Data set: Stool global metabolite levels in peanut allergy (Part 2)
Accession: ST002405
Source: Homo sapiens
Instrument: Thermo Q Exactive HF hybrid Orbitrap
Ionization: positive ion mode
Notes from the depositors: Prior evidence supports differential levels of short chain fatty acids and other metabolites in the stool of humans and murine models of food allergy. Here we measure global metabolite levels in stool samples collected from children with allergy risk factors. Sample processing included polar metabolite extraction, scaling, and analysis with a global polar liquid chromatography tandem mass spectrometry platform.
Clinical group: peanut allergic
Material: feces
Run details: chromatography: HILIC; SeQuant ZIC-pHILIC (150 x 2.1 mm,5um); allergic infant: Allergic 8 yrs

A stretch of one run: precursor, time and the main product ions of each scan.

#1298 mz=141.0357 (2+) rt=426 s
95.0610	100
96.0688	92
123.0555	12
68.0502	7
97.0766	7
54.0348	4

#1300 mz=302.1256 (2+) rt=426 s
137.0459	100
166.0863	43
120.0810	33
103.0548	7
110.0354	5
119.0354	4
302.1214	2

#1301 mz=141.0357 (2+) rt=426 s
95.0610	100
96.0688	92
123.0555	12
97.0766	8
68.0503	7
54.0346	5
81.0456	2

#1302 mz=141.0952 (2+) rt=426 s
95.0609	100
96.0687	85
123.0554	11
97.0765	9
68.0501	5
54.0347	4

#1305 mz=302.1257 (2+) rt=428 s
137.0459	100
166.0863	46
120.0810	31
103.0546	6
110.0352	4
119.0356	4

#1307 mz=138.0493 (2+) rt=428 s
138.0501	100
120.0395	8
111.0390	7
95.0441	4
110.0356	2
83.0443	1
64.0192	1
95.0378	1
94.0406	1
55.0301	1
82.0408	1
96.2233	1
56.0332	1
68.0336	1
89.3412	1

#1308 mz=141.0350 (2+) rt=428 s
95.0610	100
96.0687	87
123.0555	12
97.0765	8
68.0503	6
54.0346	3

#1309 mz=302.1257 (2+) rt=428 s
137.0459	100
166.0864	46
120.0811	38
103.0547	8
110.0354	6
119.0354	5
94.0406	3

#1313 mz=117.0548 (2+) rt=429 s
73.0292	100
69.0343	68
71.0499	50
81.0343	37
99.0449	34
78.8796	14
86.2159	13
82.4283	12
90.2703	11
78.8047	11
90.2499	11
53.0395	10
75.5611	10
86.1302	10
71.0692	9
82.4230	9
58.9320	9
117.0555	9
78.8445	9
86.1977	9
133.0756	9
57.0345	8

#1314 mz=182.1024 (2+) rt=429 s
141.0659	100
101.0602	72
147.0652	34
165.0761	23
59.0500	23
96.0689	18
95.0609	17
61.0292	12
110.0603	11
164.0703	7
164.0344	6
136.0758	5
119.0702	3
73.0656	3
83.0498	3
123.0554	2
85.6324	2
78.3419	2
85.5953	2

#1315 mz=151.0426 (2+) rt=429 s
133.0319	100
87.0447	83
69.0343	48
105.0374	13
91.0549	3

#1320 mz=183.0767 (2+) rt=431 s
165.0660	100
183.0761	35
137.0709	16
140.0707	7
119.0606	5
95.0610	4
120.0685	4
92.0500	4
94.0658	3
80.0500	3
68.0502	3
109.0764	2

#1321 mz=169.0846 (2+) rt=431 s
109.0763	100
114.0664	91
266.1244	90
96.0688	89
169.0844	87
95.0610	34
121.0845	33
223.1195	30
224.1029	28
124.0869	14
113.0586	13
103.0391	12
125.0707	12
97.0403	12
126.1024	12
97.0765	11
123.0915	11
85.6938	10
81.8759	10
152.0710	10
68.0503	10
86.3592	9

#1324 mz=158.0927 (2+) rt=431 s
158.0930	100
112.0761	58
114.0665	57
88.0763	30
140.0706	30
70.0659	26
68.0502	16
116.0710	9
74.0607	5
99.0561	2
98.0972	2
78.7716	2
58.0659	2
94.0658	2
112.1125	2
121.7794	2
100.0875	2
153.4356	2
84.0812	2
71.0499	1
107.8759	1
69.0706	1

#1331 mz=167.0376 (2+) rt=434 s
121.0846	100
104.0581	15
120.0811	14
103.0395	11
121.0321	8
57.0343	7
75.0449	4
65.0064	4
132.0525	4
103.0548	3
167.0373	3
94.0737	2

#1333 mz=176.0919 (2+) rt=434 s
129.1048	100
111.0815	16
176.0916	8
158.0805	5
130.0863	4
140.0694	4
116.0709	4
112.0758	3
100.0762	3
71.0500	3
100.0939	2
84.0449	2
85.0750	2

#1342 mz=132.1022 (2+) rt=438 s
86.0971	100
132.1021	21
58.0662	4

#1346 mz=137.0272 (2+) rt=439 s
110.0354	100
119.0355	90
94.0406	52
73.0292	33
55.0187	28
82.0408	21
119.0165	18
65.0064	16
55.0299	15
67.0298	7
92.0248	6

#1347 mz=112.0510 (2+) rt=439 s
112.0509	100
95.0246	19
69.0456	5
95.0609	3
94.0407	3
67.0299	1
68.0138	1
81.9230	1
78.4342	1
75.1448	1
78.3795	1
85.6722	1
81.9569	1
81.9299	1
78.4093	1

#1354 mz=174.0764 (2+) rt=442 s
156.0656	100
174.0763	54
128.0708	30
84.0451	30
82.0659	29
156.1018	17
101.0602	9
110.0603	6
55.0551	5
100.0764	4
74.0609	4
56.0504	4
60.0453	3
128.1073	3

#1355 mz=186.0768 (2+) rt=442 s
128.0709	100
122.0603	91
114.0665	64
87.0560	42
168.0652	39
138.0550	39
150.0551	32
82.0658	30
140.0818	27
168.0774	24
158.0929	21
126.0664	21
109.0527	19
115.0504	17
55.0551	10
72.0453	9
94.0656	8
110.0603	7
125.0474	7
80.0501	7
126.0551	6
69.0455	6

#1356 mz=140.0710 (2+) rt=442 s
140.0707	100
96.0450	43

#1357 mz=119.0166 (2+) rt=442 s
55.0187	100
119.0163	16

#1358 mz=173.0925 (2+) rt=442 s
86.0971	100
173.0923	80
132.1021	41
155.0819	33
108.0686	24
137.0710	18
107.0609	6
125.0713	6
109.0764	6
68.0503	4
84.0452	4
115.0588	3
137.0602	2

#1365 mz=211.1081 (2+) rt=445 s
211.1076	100
111.0558	37
101.0602	34
55.0551	24
83.0499	8
59.0500	6
150.0916	6
70.0296	5
106.0655	2
183.0769	1
125.0709	1
84.0814	1
110.0605	1
87.0449	1
86.0309	1
78.7150	1
93.0453	1
79.0546	1
86.3551	1
86.0754	1
82.2905	1
70.6895	1

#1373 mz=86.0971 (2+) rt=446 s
86.0971	100
69.0708	10
58.0661	3
77.9374	2
78.9545	2
94.4942	1
58.9321	1
82.2710	1
78.7857	1
90.3680	1
51.7634	1
90.3607	1
50.5897	1
77.8381	1
62.2969	1
54.1217	1
56.1880	1

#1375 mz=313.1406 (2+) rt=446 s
236.0917	100
278.1025	83
253.1184	57
313.1396	50
260.0920	48
55.0551	32
235.1075	22
296.1123	16
250.1077	15
277.1183	14
208.0968	12
192.1024	11
80.0501	8
108.0448	8
218.0812	8
101.0605	8
162.0921	7
134.0972	7
59.0501	6
295.1305	6
83.0500	6
217.0971	6

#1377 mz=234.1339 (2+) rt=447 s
216.1233	100
234.1328	21
98.0606	14
198.1124	12
55.0551	7
186.1128	6
86.0611	4
101.0605	4
83.0502	2
85.0528	2

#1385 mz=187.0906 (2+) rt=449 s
187.0918	100
116.0709	18
70.0659	7
123.0638	5
87.0560	4
159.0965	3
141.0861	3
88.0589	3
139.0585	3
169.0667	3
169.0978	2
169.0811	2
141.1023	2
129.0743	1
110.0559	1
127.0705	1
115.0506	1
151.0588	1
121.7802	1
84.0815	1
73.0486	1
140.0826	1

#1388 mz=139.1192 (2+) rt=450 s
92.1109	100
81.0455	11
122.0719	7
55.0187	7
73.0293	5
139.1194	5
67.0022	3
121.0123	3
